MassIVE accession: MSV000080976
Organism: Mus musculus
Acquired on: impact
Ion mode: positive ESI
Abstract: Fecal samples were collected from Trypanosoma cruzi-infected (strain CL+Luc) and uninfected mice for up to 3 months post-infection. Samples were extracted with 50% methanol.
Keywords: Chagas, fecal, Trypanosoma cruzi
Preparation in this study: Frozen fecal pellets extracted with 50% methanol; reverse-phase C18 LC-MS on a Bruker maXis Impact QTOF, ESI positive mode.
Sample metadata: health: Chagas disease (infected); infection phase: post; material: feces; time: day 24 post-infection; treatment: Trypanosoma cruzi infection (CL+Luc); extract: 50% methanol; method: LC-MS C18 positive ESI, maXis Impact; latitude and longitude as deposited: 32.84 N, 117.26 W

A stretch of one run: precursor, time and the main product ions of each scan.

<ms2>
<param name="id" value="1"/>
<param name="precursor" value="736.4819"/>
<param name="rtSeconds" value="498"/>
<mz>736.4788 695.4204 637.3763 579.3361 521.2975 505.3334 463.2529 447.2938 405.2107 389.2545 337.2747 233.1797 186.1285 175.1385 157.1089 117.0971 115.0814 103.0450</mz>
<rel_int>100 2 3 2 2 2 3 2 2 4 2 3 2 5 2 7 2 2</rel_int>
</ms2>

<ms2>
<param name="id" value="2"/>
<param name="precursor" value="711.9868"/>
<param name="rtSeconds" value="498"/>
<mz>709.4380 708.4694 651.3998 593.3458 535.3095 477.2714 447.2968 419.2291 389.2507 233.1802 205.1104 186.1286 175.1377 157.1278 157.1105 147.0704 117.0982 103.0461</mz>
<rel_int>53 40 45 40 38 43 59 37 41 44 29 46 76 41 42 30 100 31</rel_int>
</ms2>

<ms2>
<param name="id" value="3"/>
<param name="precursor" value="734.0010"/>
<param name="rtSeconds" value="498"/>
<mz>730.9944 730.4886 695.4228 637.3826 579.3419 463.2516 447.2941 405.2129 389.2539 306.2796 233.1804 175.1390 157.1233 117.0982 115.0812 103.0446 99.0873 87.0521</mz>
<rel_int>42 94 25 31 26 31 26 32 30 31 52 80 31 100 25 22 37 23</rel_int>
</ms2>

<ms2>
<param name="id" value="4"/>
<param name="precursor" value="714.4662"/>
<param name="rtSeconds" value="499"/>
<mz>714.4665 709.4383 651.3914 593.3539 535.3079 505.3332 477.2687 447.2948 419.2278 389.2555 361.1881 313.2036 233.1783 186.1290 175.1387 157.1091 117.0969 103.0465</mz>
<rel_int>100 3 3 2 3 2 2 3 2 3 2 2 3 2 5 2 5 2</rel_int>
</ms2>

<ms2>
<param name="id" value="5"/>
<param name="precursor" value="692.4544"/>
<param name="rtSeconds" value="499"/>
<mz>692.4527 665.4120 663.4471 607.3657 549.3242 505.3391 491.2884 447.2961 433.2444 389.2576 375.2038 313.2043 233.1794 186.1295 175.1381 157.1255 117.0970 103.0449</mz>
<rel_int>100 3 1 2 2 1 2 2 3 2 2 1 2 3 3 1 5 2</rel_int>
</ms2>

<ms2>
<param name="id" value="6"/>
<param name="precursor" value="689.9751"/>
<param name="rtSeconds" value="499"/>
<mz>686.4603 665.4086 663.9508 607.3636 549.3319 491.2844 433.2424 389.2529 375.2033 313.2004 233.1776 186.1313 175.1379 161.0874 157.1291 117.0979 115.0824 103.0452</mz>
<rel_int>31 28 31 43 39 41 41 70 30 25 52 41 72 30 34 100 29 46</rel_int>
</ms2>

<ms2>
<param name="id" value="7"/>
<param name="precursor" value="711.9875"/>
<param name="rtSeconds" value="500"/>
<mz>709.7994 709.4495 709.1254 708.9864 708.7906 708.4767 651.3962 477.2764 447.2940 419.2326 389.2541 361.1870 313.2049 233.1801 186.1308 175.1359 117.0972 103.0450</mz>
<rel_int>39 86 65 57 71 100 43 42 42 34 50 53 43 54 53 88 88 35</rel_int>
</ms2>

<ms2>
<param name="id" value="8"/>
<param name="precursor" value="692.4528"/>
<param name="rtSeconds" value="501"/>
<mz>692.4539 666.4087 665.4117 663.4435 607.3658 549.3265 491.2844 447.2954 433.2423 389.2554 375.1985 331.2135 233.1793 175.1384 157.1080 117.0976 103.0466 87.0521</mz>
<rel_int>100 2 2 2 2 3 2 2 3 3 2 2 2 4 2 4 2 2</rel_int>
</ms2>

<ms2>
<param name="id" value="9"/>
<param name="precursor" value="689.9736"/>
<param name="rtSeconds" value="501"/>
<mz>686.4641 665.4055 663.4487 607.3640 549.3286 447.2971 433.2384 389.2539 375.1991 233.1805 175.1393 161.0855 157.1277 157.1091 117.0973 115.0818 108.0943 103.0453</mz>
<rel_int>56 51 48 51 43 25 43 42 42 37 77 32 28 36 100 33 25 44</rel_int>
</ms2>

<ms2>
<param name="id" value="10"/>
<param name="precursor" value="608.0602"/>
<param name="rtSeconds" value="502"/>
<mz>606.3906 606.0501 505.3316 447.2939 389.2545 370.3563 369.3542 285.2601 257.2322 203.1828 189.1707 175.1385 163.1531 157.1290 157.1121 149.1376 135.1233 117.0987</mz>
<rel_int>35 21 11 15 26 36 100 18 16 13 15 22 17 13 12 18 17 19</rel_int>
</ms2>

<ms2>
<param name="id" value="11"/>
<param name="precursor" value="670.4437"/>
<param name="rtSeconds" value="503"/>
<mz>670.4396 641.9414 641.4417 621.3831 563.3531 505.2958 447.2903 447.2632 389.2587 389.2219 313.2004 233.1774 186.1272 177.1211 175.1385 157.1274 157.1097 117.0980</mz>
<rel_int>100 2 3 3 2 2 3 3 2 2 2 3 2 2 6 2 2 5</rel_int>
</ms2>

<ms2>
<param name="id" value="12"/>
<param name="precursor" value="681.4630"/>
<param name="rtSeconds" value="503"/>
<mz>679.7757 679.4387 678.9487 678.4448 678.4232 677.9276 665.4164 607.3663 491.2868 447.2978 389.2501 375.2044 175.1396 157.1269 133.0926 117.0971 115.0853 103.0469</mz>
<rel_int>100 97 16 44 45 19 18 20 21 19 17 20 35 16 18 39 15 25</rel_int>
</ms2>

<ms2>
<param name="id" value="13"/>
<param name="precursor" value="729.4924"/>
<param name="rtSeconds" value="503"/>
<mz>729.4893 726.4711 725.9626 623.3994 507.3199 505.3324 447.2927 389.2552 313.2015 307.2890 306.2833 186.1294 175.1387 157.1274 157.1084 131.0777 117.0975 115.0819</mz>
<rel_int>100 5 6 5 4 4 6 5 4 4 18 4 10 5 6 5 10 5</rel_int>
</ms2>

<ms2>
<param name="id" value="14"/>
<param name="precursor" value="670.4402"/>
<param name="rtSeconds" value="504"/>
<mz>670.4393 641.9401 641.4461 621.3848 563.3445 505.3030 447.2932 447.2543 389.2517 389.2204 371.2412 313.2034 186.1291 175.1389 157.1277 117.0974 117.0592 115.0816</mz>
<rel_int>100 2 3 2 2 3 3 4 3 2 2 2 2 5 2 5 2 2</rel_int>
</ms2>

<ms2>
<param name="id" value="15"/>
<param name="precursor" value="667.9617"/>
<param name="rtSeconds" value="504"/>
<mz>665.7669 665.4359 665.0979 664.7632 641.9370 641.4393 621.3771 563.3411 505.3035 447.2944 447.2590 389.2187 331.1785 313.2004 233.1801 175.1376 117.0971 117.0604</mz>
<rel_int>34 89 100 96 27 60 45 39 53 44 37 26 28 28 42 94 89 29</rel_int>
</ms2>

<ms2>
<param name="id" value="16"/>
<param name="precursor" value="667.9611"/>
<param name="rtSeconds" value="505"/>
<mz>665.4330 665.1008 664.7658 664.4525 641.9406 641.4368 621.3833 563.3405 505.3280 505.3017 447.2573 389.2546 389.2199 233.1792 175.1375 117.0979 117.0601 87.0512</mz>
<rel_int>100 94 74 33 43 30 26 31 22 23 33 21 19 26 36 59 22 20</rel_int>
</ms2>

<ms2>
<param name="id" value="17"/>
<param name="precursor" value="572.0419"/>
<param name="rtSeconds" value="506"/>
<mz>572.0380 570.3720 563.3828 509.2959 505.3288 498.3171 469.2880 451.2529 447.2954 440.2684 393.2175 389.2518 371.2458 331.2115 313.2032 133.0941 117.0959 99.0843</mz>
<rel_int>100 5 9 5 6 5 7 6 13 5 9 15 8 6 11 11 6 6</rel_int>
</ms2>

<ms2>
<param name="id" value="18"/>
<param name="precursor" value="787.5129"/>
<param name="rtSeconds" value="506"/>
<mz>787.5144 739.4449 681.4026 623.3598 563.3755 447.2973 391.1976 389.2550 331.2099 233.1802 215.1499 186.1283 175.1379 157.1110 117.0969 115.0816 103.0461 87.0510</mz>
<rel_int>100 3 2 3 2 4 3 4 2 4 2 3 5 3 7 2 3 2</rel_int>
</ms2>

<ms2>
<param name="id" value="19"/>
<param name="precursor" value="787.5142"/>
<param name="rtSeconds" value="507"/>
<mz>787.5135 739.4451 681.4081 623.3689 507.2784 505.3349 447.2962 391.2003 389.2544 331.2102 233.1795 186.1289 175.1390 157.1289 157.1107 117.0974 115.0819 99.0872</mz>
<rel_int>100 3 3 3 3 3 5 2 4 3 4 4 7 3 3 9 3 3</rel_int>
</ms2>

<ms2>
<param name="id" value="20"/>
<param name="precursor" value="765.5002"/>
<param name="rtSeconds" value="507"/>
<mz>765.4998 763.5194 753.4603 695.4240 637.3920 579.3313 563.3763 505.3340 447.2962 389.2555 331.2131 233.1787 186.1302 175.1379 157.1265 157.1106 117.0972 99.0867</mz>
<rel_int>100 2 3 3 2 2 2 2 4 4 2 3 4 8 3 3 8 3</rel_int>
</ms2>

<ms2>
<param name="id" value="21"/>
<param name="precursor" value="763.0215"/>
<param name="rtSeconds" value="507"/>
<mz>759.5142 753.4644 695.4204 579.3345 505.3381 447.2959 389.2517 233.1792 186.1283 175.1387 163.1032 157.1268 157.1086 117.0967 115.0827 108.0916 103.0459 99.0875</mz>
<rel_int>42 45 30 26 30 28 29 45 29 100 22 30 43 65 22 24 26 25</rel_int>
</ms2>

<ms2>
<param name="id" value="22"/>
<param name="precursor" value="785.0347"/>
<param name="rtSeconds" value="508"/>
<mz>782.0240 781.5258 781.0265 739.4421 623.3612 507.2787 447.2974 389.2550 331.2066 313.2003 233.1810 186.1296 175.1390 157.1269 157.1099 117.0973 115.0819 99.0858</mz>
<rel_int>54 100 48 30 26 29 36 31 21 24 57 33 70 30 42 97 25 26</rel_int>
</ms2>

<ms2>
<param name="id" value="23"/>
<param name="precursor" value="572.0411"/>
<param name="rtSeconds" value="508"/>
<mz>572.0401 570.3839 570.0254 568.8881 556.3567 509.3022 505.3337 469.2905 440.7631 393.2167 390.2559 389.2582 313.2014 233.1813 177.1168 175.1387 117.0983 115.0816</mz>
<rel_int>100 7 5 5 5 8 8 9 5 7 6 16 9 8 5 16 12 7</rel_int>
</ms2>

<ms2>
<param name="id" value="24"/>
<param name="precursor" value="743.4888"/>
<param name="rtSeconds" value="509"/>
<mz>743.4875 709.4323 651.3981 593.3473 535.3093 505.3344 477.2706 447.2950 389.2537 361.1852 233.1802 186.1289 175.1388 157.1287 157.1081 117.0979 99.0876 87.0509</mz>
<rel_int>100 3 3 3 3 2 3 4 3 2 2 3 5 2 2 6 2 2</rel_int>
</ms2>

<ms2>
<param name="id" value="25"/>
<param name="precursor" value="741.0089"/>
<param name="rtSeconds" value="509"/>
<mz>737.4885 709.4321 651.3914 593.3538 505.3365 477.2667 447.2945 419.2270 389.2507 233.1791 186.1299 175.1369 157.1268 157.1092 147.0718 117.0976 115.0813 99.0880</mz>
<rel_int>42 25 32 35 46 33 33 34 48 62 37 82 37 31 25 100 30 35</rel_int>
</ms2>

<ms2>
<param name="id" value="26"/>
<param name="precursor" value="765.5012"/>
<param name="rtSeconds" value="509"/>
<mz>765.5002 753.4616 695.4231 637.3818 579.3351 463.2543 447.2948 405.2087 389.2542 313.2028 233.1778 186.1300 175.1386 157.1283 157.1075 117.0971 103.0463 99.0878</mz>
<rel_int>100 4 3 2 2 2 4 4 4 2 3 4 5 3 3 8 3 3</rel_int>
</ms2>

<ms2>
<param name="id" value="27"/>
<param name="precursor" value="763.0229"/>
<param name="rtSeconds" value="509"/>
<mz>760.5234 760.0124 759.5167 753.4680 695.4161 637.3741 521.2960 463.2548 447.2913 405.2214 389.2584 313.2025 291.2175 233.1790 186.1290 175.1383 157.1285 117.0965</mz>
<rel_int>26 51 55 34 23 24 27 26 35 28 36 32 24 47 41 79 37 100</rel_int>
</ms2>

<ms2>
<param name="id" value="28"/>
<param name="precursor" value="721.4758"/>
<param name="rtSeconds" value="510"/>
<mz>721.4749 665.4121 607.3731 549.3255 491.2869 447.2946 433.2448 389.2495 375.1986 313.2015 186.1281 175.1378 161.0855 157.1265 157.1098 117.0970 103.0456 99.0868</mz>
<rel_int>100 3 3 2 3 3 2 3 2 2 2 2 2 2 2 7 2 2</rel_int>
</ms2>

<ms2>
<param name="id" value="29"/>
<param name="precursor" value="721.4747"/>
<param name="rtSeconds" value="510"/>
<mz>721.4749 718.4573 665.4122 607.3688 549.3259 505.3396 491.2839 447.2939 433.2420 389.2565 375.2009 233.1793 186.1293 175.1382 157.1286 117.0971 115.0818 103.0453</mz>
<rel_int>100 2 3 3 2 2 2 3 3 3 2 3 2 5 2 6 2 3</rel_int>
</ms2>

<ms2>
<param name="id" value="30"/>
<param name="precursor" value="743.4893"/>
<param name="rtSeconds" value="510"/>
<mz>743.4862 709.4389 651.3962 593.3550 535.3151 505.3316 477.2707 447.2975 419.2303 389.2527 361.1860 233.1771 186.1303 175.1373 157.1285 157.1112 117.0967 103.0470</mz>
<rel_int>100 2 3 2 2 2 2 3 3 4 2 3 3 5 3 2 5 2</rel_int>
</ms2>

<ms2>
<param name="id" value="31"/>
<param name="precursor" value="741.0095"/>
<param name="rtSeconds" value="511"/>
<mz>738.5139 738.0017 737.4985 709.4393 593.3526 477.2695 447.2911 419.2339 389.2565 361.1833 233.1790 186.1312 175.1370 157.1256 157.1093 117.0972 108.0921 103.0456</mz>
<rel_int>35 42 75 55 46 37 55 41 80 38 59 42 77 51 40 100 37 42</rel_int>
</ms2>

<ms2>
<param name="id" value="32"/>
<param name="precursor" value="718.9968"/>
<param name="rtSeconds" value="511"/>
<mz>715.4744 692.9640 665.4065 607.3710 549.3228 491.2818 447.2923 433.2464 389.2578 375.2001 233.1778 186.1296 175.1374 157.1286 157.1088 117.0974 108.0924 103.0453</mz>
<rel_int>32 26 29 31 28 41 46 42 34 25 34 45 72 28 25 100 33 42</rel_int>
</ms2>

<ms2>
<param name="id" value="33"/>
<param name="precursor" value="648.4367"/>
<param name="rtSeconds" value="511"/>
<mz>648.4277 646.4753 645.7356 645.4689 627.3500 612.9283 612.4052 591.3863 590.7290 505.3365 447.2953 389.2548 337.2398 331.2102 175.1394 133.0925 117.0969 99.0873</mz>
<rel_int>100 15 14 47 14 14 19 15 23 23 26 26 29 14 13 32 36 18</rel_int>
</ms2>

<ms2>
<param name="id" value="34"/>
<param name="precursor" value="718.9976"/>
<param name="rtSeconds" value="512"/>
<mz>715.4863 692.4772 665.4090 607.3654 549.3264 491.2855 447.2926 433.2419 389.2551 375.2026 331.2141 233.1796 186.1301 175.1377 157.1113 117.0976 103.0466 87.0493</mz>
<rel_int>31 32 56 47 41 47 56 56 57 36 31 45 35 85 29 100 39 30</rel_int>
</ms2>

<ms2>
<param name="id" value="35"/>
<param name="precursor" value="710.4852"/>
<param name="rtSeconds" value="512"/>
<mz>708.7875 708.4797 707.9766 707.4715 665.4046 607.3647 549.3240 491.2859 433.2430 375.2066 175.1392 161.0856 157.1296 133.0912 117.0965 103.0469 89.0670 87.0524</mz>
<rel_int>26 32 59 100 33 31 25 55 27 27 96 26 27 41 60 29 26 22</rel_int>
</ms2>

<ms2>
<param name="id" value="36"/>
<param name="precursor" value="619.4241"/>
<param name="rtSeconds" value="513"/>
<mz>617.4016 616.3846 597.3458 540.0059 539.2975 505.3332 447.2973 389.2530 331.2127 313.2000 175.1371 157.1272 144.0856 133.0913 117.0974 99.0870 89.0664 87.0504</mz>
<rel_int>37 43 36 37 31 44 67 93 49 50 44 29 33 64 100 48 32 39</rel_int>
</ms2>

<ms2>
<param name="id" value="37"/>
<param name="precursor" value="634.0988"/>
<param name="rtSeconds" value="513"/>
<mz>621.4208 583.3286 564.3834 563.3746 506.3228 505.3358 448.2986 447.2957 445.2818 389.2534 371.2418 331.2130 313.2014 233.1769 175.1372 117.0975 115.0811 99.0866</mz>
<rel_int>65 38 33 57 31 80 39 100 29 81 49 31 44 30 56 97 25 28</rel_int>
</ms2>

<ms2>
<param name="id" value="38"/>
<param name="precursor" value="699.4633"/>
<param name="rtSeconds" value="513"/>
<mz>699.4597 697.4203 697.0876 670.4599 563.3633 505.3318 505.3020 447.2936 447.2601 389.2578 233.1785 175.1376 133.0922 131.0772 117.0968 115.0807 99.0865 87.0516</mz>
<rel_int>100 3 3 4 3 3 3 5 3 4 3 5 4 3 8 3 3 3</rel_int>
</ms2>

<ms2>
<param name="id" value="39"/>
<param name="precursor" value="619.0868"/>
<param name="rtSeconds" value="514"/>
<mz>597.3416 563.3730 542.8445 505.3362 481.2662 455.2619 448.2993 447.2968 426.2543 389.2584 331.2118 313.2040 175.1380 166.0963 157.1300 133.0915 117.0981 87.0521</mz>
<rel_int>49 28 24 29 23 29 27 73 22 54 24 22 71 33 26 38 100 31</rel_int>
</ms2>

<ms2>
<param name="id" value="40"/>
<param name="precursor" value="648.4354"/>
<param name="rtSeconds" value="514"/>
<mz>648.4276 646.4702 646.0626 645.4719 645.4156 645.0801 644.7446 613.4123 612.9216 612.4164 591.0564 563.3809 505.3303 447.2992 389.2519 175.1359 117.0976 115.0820</mz>
<rel_int>100 8 7 16 17 15 7 12 22 25 7 8 7 8 8 12 12 9</rel_int>
</ms2>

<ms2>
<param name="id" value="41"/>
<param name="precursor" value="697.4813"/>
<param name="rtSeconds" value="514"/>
<mz>670.9633 670.4600 563.3376 505.3311 505.2999 447.2657 389.2461 389.2149 331.2168 313.2038 233.1785 186.1280 175.1390 157.1251 133.0922 117.0974 115.0804 87.0502</mz>
<rel_int>29 31 24 23 35 33 25 35 33 24 44 30 71 24 47 100 27 31</rel_int>
</ms2>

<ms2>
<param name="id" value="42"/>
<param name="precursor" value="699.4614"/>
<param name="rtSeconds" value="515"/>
<mz>699.4614 697.4246 679.4286 670.4600 621.3891 505.3035 447.2983 447.2598 389.2538 389.2167 313.2018 233.1823 186.1292 175.1383 133.0909 117.0975 117.0615 99.0868</mz>
<rel_int>100 2 3 4 2 2 3 2 3 3 2 3 2 5 2 7 2 2</rel_int>
</ms2>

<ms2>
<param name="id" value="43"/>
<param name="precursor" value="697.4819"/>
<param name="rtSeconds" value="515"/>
<mz>679.4268 670.9628 670.4542 621.3891 563.3721 563.3463 505.3378 505.3002 447.2671 389.2548 389.2202 233.1803 175.1386 157.1289 157.1079 117.0977 117.0626 99.0863</mz>
<rel_int>24 34 37 34 30 23 32 28 35 40 33 39 53 22 22 100 20 21</rel_int>
</ms2>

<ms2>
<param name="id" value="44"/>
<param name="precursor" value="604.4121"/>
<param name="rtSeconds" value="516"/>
<mz>601.7180 601.3839 563.3754 520.3287 505.3360 495.2792 491.3045 447.2960 437.2398 404.2484 390.2537 389.2563 331.2138 313.2033 175.1384 133.0922 117.0968 99.0864</mz>
<rel_int>27 27 32 26 43 26 28 55 32 29 29 100 44 38 41 28 74 34</rel_int>
</ms2>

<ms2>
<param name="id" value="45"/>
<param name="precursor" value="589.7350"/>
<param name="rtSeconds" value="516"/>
<mz>587.5540 587.3794 586.7225 567.3407 505.3411 451.2521 447.2926 393.2116 389.2498 382.2282 331.2110 313.1987 233.1810 177.1191 175.1401 157.1276 117.0972 99.0872</mz>
<rel_int>30 28 30 24 33 28 30 36 62 31 23 25 32 22 49 25 100 23</rel_int>
</ms2>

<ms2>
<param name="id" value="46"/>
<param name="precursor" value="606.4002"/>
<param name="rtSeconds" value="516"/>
<mz>606.3979 604.3882 603.4153 578.3676 563.3848 553.3207 549.3513 505.3357 462.2858 447.2971 389.2540 375.2271 371.2412 331.2137 233.1829 175.1377 133.0921 115.0814</mz>
<rel_int>100 5 7 4 6 4 4 7 6 13 10 4 6 4 5 7 7 4</rel_int>
</ms2>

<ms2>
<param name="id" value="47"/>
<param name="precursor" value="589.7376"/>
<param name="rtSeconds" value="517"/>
<mz>587.5514 586.7067 567.3365 563.3704 505.3398 448.3020 447.2930 440.2736 393.2149 389.2524 382.2266 313.2018 233.1774 177.1198 175.1374 157.1231 117.0975 81.0398</mz>
<rel_int>23 30 44 26 50 23 93 36 45 100 23 47 27 24 60 26 96 24</rel_int>
</ms2>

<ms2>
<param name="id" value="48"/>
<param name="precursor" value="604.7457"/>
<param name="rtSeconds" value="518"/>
<mz>601.3956 563.3804 553.3314 505.3395 495.2734 447.2970 437.2346 389.2533 371.2418 331.2144 313.2068 233.1804 175.1357 157.1098 133.0918 117.0972 115.0813 87.0512</mz>
<rel_int>35 37 35 70 32 56 58 83 35 29 35 34 74 36 66 100 29 31</rel_int>
</ms2>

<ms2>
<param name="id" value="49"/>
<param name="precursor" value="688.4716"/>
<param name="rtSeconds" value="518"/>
<mz>685.4529 685.2148 685.1165 684.7852 679.4264 669.7750 621.3853 563.3488 505.3048 447.2961 389.2518 375.2376 233.1795 175.1386 157.1266 117.0963 117.0603 108.0920</mz>
<rel_int>96 27 100 90 33 46 29 27 34 26 37 24 30 90 34 73 35 25</rel_int>
</ms2>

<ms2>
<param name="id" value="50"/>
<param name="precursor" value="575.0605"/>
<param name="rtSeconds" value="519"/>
<mz>573.4207 573.3632 572.0300 563.3732 523.3126 505.3344 448.3001 447.2939 390.2597 389.2513 349.1877 331.2080 313.2043 175.1362 133.0912 117.0990 115.0799 89.0685</mz>
<rel_int>30 47 27 47 29 69 43 100 27 69 26 36 42 56 49 68 38 40</rel_int>
</ms2>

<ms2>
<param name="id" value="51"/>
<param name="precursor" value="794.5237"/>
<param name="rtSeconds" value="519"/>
<mz>794.5211 791.5184 753.4608 695.4131 637.3788 579.3364 521.2953 505.3368 463.2493 447.2943 405.2143 389.2531 233.1785 186.1300 175.1381 157.1285 117.0974 99.0872</mz>
<rel_int>100 2 3 3 3 2 3 3 2 3 3 4 3 4 7 4 7 3</rel_int>
</ms2>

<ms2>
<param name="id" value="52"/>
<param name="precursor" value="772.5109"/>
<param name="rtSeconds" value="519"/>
<mz>772.5074 767.4708 709.4362 651.3889 593.3540 563.3780 505.3379 477.2729 447.2971 419.2289 389.2555 233.1809 186.1295 175.1382 157.1272 117.0975 103.0452 99.0867</mz>
<rel_int>100 3 3 3 3 2 3 3 3 3 4 4 3 7 4 8 3 2</rel_int>
</ms2>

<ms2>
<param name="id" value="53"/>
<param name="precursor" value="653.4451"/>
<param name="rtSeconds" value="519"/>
<mz>650.4279 650.0833 623.3931 596.0804 595.7305 595.3716 593.3815 567.3318 463.2942 419.2641 177.1173 175.1395 157.1281 133.0909 117.0973 115.0825 99.0869 89.0677</mz>
<rel_int>64 32 36 29 49 44 29 31 33 33 97 60 38 89 100 37 46 34</rel_int>
</ms2>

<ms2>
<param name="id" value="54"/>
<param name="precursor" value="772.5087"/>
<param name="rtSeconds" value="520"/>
<mz>772.5077 767.4743 709.4337 651.3950 593.3530 535.3108 505.3388 477.2694 447.2953 419.2271 389.2529 313.1999 233.1799 186.1288 175.1382 157.1287 117.0976 103.0444</mz>
<rel_int>100 3 4 3 3 3 3 3 4 4 4 2 3 3 5 3 6 2</rel_int>
</ms2>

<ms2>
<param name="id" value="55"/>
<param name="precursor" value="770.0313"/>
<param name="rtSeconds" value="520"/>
<mz>767.4822 766.5175 709.4310 651.3936 593.3486 535.3088 505.3351 477.2704 447.2944 419.2283 389.2570 233.1787 186.1284 175.1377 157.1284 117.0977 103.0454 99.0872</mz>
<rel_int>45 23 32 40 31 27 36 32 40 33 30 42 35 100 24 94 41 37</rel_int>
</ms2>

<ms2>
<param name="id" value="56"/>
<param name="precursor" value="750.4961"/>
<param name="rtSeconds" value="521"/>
<mz>750.4947 748.4856 748.1573 747.8207 747.4848 723.4443 607.3666 505.3360 491.2915 447.2927 433.2417 389.2521 375.2051 313.2026 175.1375 157.1281 157.1100 117.0969</mz>
<rel_int>100 4 6 12 8 3 3 3 2 3 3 3 2 2 5 3 2 6</rel_int>
</ms2>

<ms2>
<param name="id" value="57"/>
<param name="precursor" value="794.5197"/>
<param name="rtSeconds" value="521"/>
<mz>794.5232 753.4645 695.4241 637.3792 563.3802 505.3368 463.2565 447.2930 389.2523 347.1710 233.1797 186.1299 175.1389 157.1286 157.1085 117.0968 115.0824 99.0870</mz>
<rel_int>100 4 4 4 3 3 3 4 4 2 4 4 6 2 3 9 3 7</rel_int>
</ms2>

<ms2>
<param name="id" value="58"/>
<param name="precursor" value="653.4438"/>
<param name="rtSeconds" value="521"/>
<mz>650.4284 650.0919 641.3707 505.3368 447.2951 419.2607 389.2523 313.2013 233.1766 177.1180 175.1375 166.0954 157.1273 144.0838 133.0906 117.0980 115.0823 89.0665</mz>
<rel_int>51 42 37 43 37 37 53 37 41 49 90 47 39 40 52 100 50 44</rel_int>
</ms2>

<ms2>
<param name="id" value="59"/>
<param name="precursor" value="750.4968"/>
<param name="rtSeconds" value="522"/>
<mz>750.4950 748.4905 748.1547 747.8230 747.4875 723.4495 665.4089 607.3674 549.3278 505.3335 447.2936 389.2547 375.1996 233.1786 186.1290 175.1384 117.0973 103.0449</mz>
<rel_int>100 4 8 11 9 3 3 3 3 2 3 5 3 3 3 6 6 3</rel_int>
</ms2>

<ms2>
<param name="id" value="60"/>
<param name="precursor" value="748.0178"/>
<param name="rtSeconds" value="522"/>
<mz>745.8454 745.5154 745.1838 744.8457 665.4132 607.3682 549.3255 447.2957 433.2471 389.2528 233.1785 186.1305 175.1384 157.1258 157.1102 117.0973 103.0461 99.0876</mz>
<rel_int>55 69 100 87 30 28 29 34 40 47 38 34 90 29 37 95 36 32</rel_int>
</ms2>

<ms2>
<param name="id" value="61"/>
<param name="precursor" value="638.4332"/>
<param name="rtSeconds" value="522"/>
<mz>635.7341 635.4170 621.4101 563.3763 506.3377 505.3343 447.2955 419.2599 389.2554 233.1798 177.1201 175.1395 157.1281 133.0903 117.0972 115.0830 99.0871 89.0666</mz>
<rel_int>32 49 34 38 25 60 89 33 72 30 35 43 56 61 100 35 36 45</rel_int>
</ms2>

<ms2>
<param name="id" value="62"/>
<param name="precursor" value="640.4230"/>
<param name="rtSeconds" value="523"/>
<mz>640.4200 638.7208 638.3885 638.0735 637.7357 637.6794 637.4180 505.3374 447.2904 389.2538 331.2133 313.1993 177.1188 175.1362 133.0920 117.0980 115.0819 99.0873</mz>
<rel_int>100 6 6 5 10 8 9 12 9 10 5 5 6 7 5 12 5 5</rel_int>
</ms2>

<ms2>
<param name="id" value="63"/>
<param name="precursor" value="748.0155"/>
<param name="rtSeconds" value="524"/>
<mz>745.8429 745.5115 745.1832 744.8456 744.4957 723.4494 665.4105 607.3728 549.3293 491.2838 447.2975 389.2516 233.1789 175.1389 157.1304 117.0968 115.0808 99.0854</mz>
<rel_int>29 94 100 86 36 30 34 29 26 28 30 32 42 81 25 94 26 26</rel_int>
</ms2>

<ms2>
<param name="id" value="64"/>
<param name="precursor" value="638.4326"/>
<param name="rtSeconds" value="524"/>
<mz>635.7504 635.4097 621.4199 563.3795 505.3300 484.2981 447.2956 390.2512 389.2511 331.2123 233.1785 177.1183 175.1364 157.1290 133.0921 117.0974 108.0930 89.0657</mz>
<rel_int>36 39 40 45 39 43 100 37 68 46 60 47 70 49 72 90 39 42</rel_int>
</ms2>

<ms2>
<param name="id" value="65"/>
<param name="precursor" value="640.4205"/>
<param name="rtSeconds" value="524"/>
<mz>640.4185 638.7192 638.3862 637.7321 637.4186 621.4229 563.3763 505.3344 455.2757 447.2935 389.2526 331.2114 188.1075 175.1385 133.0921 117.0981 115.0813 99.0875</mz>
<rel_int>100 5 4 5 5 5 6 8 4 14 15 5 4 8 8 7 5 6</rel_int>
</ms2>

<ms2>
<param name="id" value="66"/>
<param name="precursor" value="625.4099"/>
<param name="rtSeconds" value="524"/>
<mz>625.4117 623.7075 623.3921 623.0528 622.0232 621.4179 563.3724 505.3327 495.2806 447.2919 389.2520 313.2057 177.1154 175.1392 133.0932 117.0968 115.0812 87.0518</mz>
<rel_int>100 8 6 9 8 6 6 9 7 10 8 5 6 8 6 10 6 5</rel_int>
</ms2>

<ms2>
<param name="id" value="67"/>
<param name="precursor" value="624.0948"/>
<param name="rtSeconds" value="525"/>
<mz>622.0305 621.4217 611.3672 578.3679 563.3823 505.3331 463.2942 447.2975 437.2397 433.2725 389.2531 331.2106 313.2021 175.1369 133.0918 117.0967 99.0864 89.0674</mz>
<rel_int>100 50 28 27 32 51 26 48 32 28 40 24 28 38 41 59 29 38</rel_int>
</ms2>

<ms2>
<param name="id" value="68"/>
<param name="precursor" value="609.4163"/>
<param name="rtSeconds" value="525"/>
<mz>606.4047 606.0585 567.3397 563.3612 505.3312 447.2914 407.1921 391.2348 389.2527 331.2053 233.1808 186.1319 177.1181 175.1355 133.0920 117.0975 99.0858 89.0667</mz>
<rel_int>57 31 25 29 54 70 32 26 50 26 25 27 35 39 66 100 42 34</rel_int>
</ms2>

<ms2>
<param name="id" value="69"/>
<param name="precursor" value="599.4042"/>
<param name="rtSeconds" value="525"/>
<mz>597.3956 597.0558 596.7227 596.3948 596.0580 563.3788 512.3072 505.3364 454.2740 447.2972 389.2563 363.1687 313.2069 233.1792 175.1381 157.1277 117.0979 115.0810</mz>
<rel_int>6 21 30 100 68 9 6 7 5 13 13 9 10 9 5 5 11 5</rel_int>
</ms2>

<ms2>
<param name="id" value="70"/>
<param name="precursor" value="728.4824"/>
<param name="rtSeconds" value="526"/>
<mz>728.4818 703.7917 679.4299 621.3885 563.3442 505.3332 505.2997 447.2961 447.2578 389.2540 389.2204 233.1791 186.1306 175.1373 157.1084 133.0916 117.0973 99.0874</mz>
<rel_int>100 3 3 3 3 3 3 5 4 4 3 2 2 6 3 2 9 2</rel_int>
</ms2>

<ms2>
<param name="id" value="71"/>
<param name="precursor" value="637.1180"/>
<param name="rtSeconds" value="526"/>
<mz>635.4111 635.0804 634.7374 621.4211 611.4020 611.0679 597.3506 563.3759 539.3077 506.3395 505.3340 484.2995 481.2649 447.2944 389.2552 175.1377 133.0901 117.0977</mz>
<rel_int>35 94 79 27 28 25 29 40 25 27 51 27 24 67 53 36 30 100</rel_int>
</ms2>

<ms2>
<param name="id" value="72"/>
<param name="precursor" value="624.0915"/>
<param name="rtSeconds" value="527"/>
<mz>622.0284 621.4152 611.3620 563.3770 553.3167 505.3336 495.2794 447.2923 437.2393 389.2508 331.2149 313.2002 233.1788 175.1365 133.0925 117.0972 115.0809 89.0664</mz>
<rel_int>100 56 31 48 57 50 33 69 41 71 39 43 37 31 41 86 34 34</rel_int>
</ms2>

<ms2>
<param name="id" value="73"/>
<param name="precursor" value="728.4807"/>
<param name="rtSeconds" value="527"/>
<mz>728.4816 699.4797 679.4311 621.3847 563.3745 563.3417 505.3293 447.2951 447.2624 389.2520 389.2171 331.2148 313.2030 233.1780 186.1285 175.1384 157.1093 117.0967</mz>
<rel_int>100 3 3 3 3 3 3 4 2 3 3 2 2 2 3 4 2 7</rel_int>
</ms2>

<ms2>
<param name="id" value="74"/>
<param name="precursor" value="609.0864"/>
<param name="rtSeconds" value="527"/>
<mz>606.3991 606.0616 567.3395 563.3768 556.3466 509.2943 506.3382 505.3359 451.2563 447.2926 393.2118 389.2506 331.2109 177.1179 175.1376 144.0831 117.0966 87.0520</mz>
<rel_int>46 31 42 64 44 40 29 56 29 100 42 83 48 38 62 38 73 29</rel_int>
</ms2>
